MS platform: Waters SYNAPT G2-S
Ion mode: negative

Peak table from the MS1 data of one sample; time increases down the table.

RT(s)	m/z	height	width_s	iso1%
153	404.174	8.5e2	6	-
153	527.044	8.1e2	10	-
153	351.069	8.0e2	3	-
153	537.162	7.6e2	9	-
153	223.062	6.6e2	12	-
153	447.026	6.2e2	26	-
153	433.208	6.2e2	21	-
153	411.129	5.0e2	11	-
153	591.285	4.2e2	23	-
153	154.014	4.2e2	15	-
154	334.134	2.5e3	4	-
154	595.133	2.0e3	6	-
154	669.205	1.8e3	6	-
154	377.182	1.7e3	6	-
154	427.091	1.3e3	4	-
154	301.039	6.0e2	17	-
154	544.050	4.2e2	11	-
154	330.101	3.9e2	12	-
154	387.166	3.3e2	10	-
156	292.122	3.1e3	10	-
156	347.135	2.9e3	6	-
156	167.036	1.5e3	13	-
156	681.132	1.2e3	5	-
156	373.115	9.3e2	5	-
156	202.108	8.5e2	7	-
156	499.149	8.2e2	15	-
156	300.018	5.6e2	19	-
156	233.972	5.2e2	6	-
156	521.129	4.6e2	10	-
157	332.117	4.8e3	5	18
157	294.098	2.9e3	5	-
157	317.124	2.8e3	7	-
157	285.170	2.2e3	4	-
157	419.192	2.0e3	5	-
157	376.144	1.8e3	8	-
157	399.131	1.4e3	7	-
157	282.990	9.2e2	5	-
157	343.140	9.0e2	8	-
157	387.130	9.0e2	8	-
157	400.172	7.9e2	10	-
157	372.985	7.3e2	8	-
157	204.030	6.5e2	8	-
157	322.951	5.5e2	4	-
157	259.060	3.4e2	10	-
158	335.125	4.0e3	7	-
158	349.150	2.6e3	6	17
158	417.177	2.5e3	7	-
158	337.150	1.7e3	9	-
158	369.120	9.0e2	7	-
158	331.139	8.1e2	3	-
158	301.087	7.7e2	6	-
158	313.166	5.5e2	10	-
159	252.051	5.4e3	3	-
159	253.051	4.4e3	5	-
159	264.090	2.7e3	6	-
159	107.050	2.3e3	3	-
159	590.285	1.0e3	26	-
159	413.146	7.5e2	6	-
159	244.000	6.4e2	22	-
159	180.912	5.8e2	23	-
159	153.091	4.2e2	10	-
159	542.033	4.0e2	12	-
160	201.113	2.4e3	5	-
160	565.122	2.1e3	4	14
160	309.102	1.6e3	3	-
160	461.098	1.2e3	5	-
160	497.134	1.0e3	4	-
160	477.104	1.0e3	6	-
160	389.182	4.1e2	11	-
160	336.860	4.1e2	18	-
160	457.171	3.5e2	6	-
161	397.151	5.2e3	4	-
161	228.124	4.0e3	4	-
161	419.135	2.1e3	3	-
161	292.048	1.6e3	4	-
161	525.162	1.6e3	4	-
161	483.082	1.0e3	6	-
161	355.102	8.9e2	4	-
161	141.054	8.5e2	3	-
161	309.146	8.0e2	3	-
161	688.252	6.6e2	13	-
161	245.140	6.5e2	8	-
161	519.119	5.7e2	15	-
161	254.103	5.5e2	15	-
161	453.109	4.8e2	4	-
161	489.139	4.4e2	10	-
162	405.083	4.9e3	4	-
162	215.092	4.0e3	4	17
162	665.175	4.0e3	5	34
162	333.156	2.8e3	4	-
162	241.108	2.7e3	5	-
162	171.103	2.3e3	4	-
162	290.107	1.2e3	7	-
162	763.141	1.2e3	6	-
162	273.171	1.1e3	5	-
162	514.161	1.0e3	12	-
162	304.123	7.6e2	10	-
162	197.082	5.0e2	18	-
162	435.129	3.5e2	11	-
162	232.882	3.3e2	4	-
